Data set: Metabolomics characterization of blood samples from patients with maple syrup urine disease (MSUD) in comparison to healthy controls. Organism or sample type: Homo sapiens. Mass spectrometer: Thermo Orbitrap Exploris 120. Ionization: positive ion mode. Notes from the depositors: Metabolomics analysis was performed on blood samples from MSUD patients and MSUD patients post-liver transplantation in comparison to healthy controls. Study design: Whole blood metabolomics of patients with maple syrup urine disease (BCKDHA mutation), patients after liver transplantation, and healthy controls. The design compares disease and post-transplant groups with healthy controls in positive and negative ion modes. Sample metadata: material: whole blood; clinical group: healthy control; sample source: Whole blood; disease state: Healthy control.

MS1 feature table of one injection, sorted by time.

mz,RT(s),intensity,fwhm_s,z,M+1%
224.989,218,2.1e5,4,-,-
94.547,219,7.6e5,1,-,-
114.559,219,6.4e5,2,-,-
308.091,219,6.3e5,3,-,-
332.916,219,3.8e5,2,-,-
330.916,219,3.5e5,1,-,-
289.889,219,3.3e5,1,-,-
406.748,219,2.8e5,1,-,-
291.890,219,2.7e5,1,-,-
334.912,219,2.7e5,2,-,-
153.033,219,2.6e5,1,-,-
267.647,219,2.2e5,2,-,-
293.885,219,2.1e5,1,-,-
112.518,219,1.4e6,2,-,-
779.701,219,1.3e6,2,-,-
143.959,219,1.2e6,2,-,-
132.035,219,1.2e6,2,-,-
94.546,219,1.2e6,1,-,-
100.014,219,1.0e6,1,-,-
101.509,219,9.4e5,2,-,-
167.986,219,9.3e5,2,-,-
857.671,219,9.3e5,1,-,-
857.470,219,8.8e5,3,-,-
83.536,219,7.9e5,1,-,-
226.012,219,7.9e5,2,-,-
159.969,219,7.6e5,2,-,-
205.017,219,7.6e5,2,-,-
188.978,219,7.1e5,2,-,-
99.014,219,7.0e5,3,-,-
161.970,219,6.9e5,2,-,-
123.040,219,6.5e5,2,-,-
271.916,219,6.5e5,2,-,-
83.038,219,6.3e5,2,-,-
110.521,219,6.1e5,3,-,-
142.991,219,5.5e5,2,-,-
112.517,219,5.3e5,2,-,-
181.014,219,5.2e5,2,-,-
118.528,219,5.1e5,4,-,-
82.022,219,5.0e5,3,-,-
185.997,219,4.6e5,2,-,-
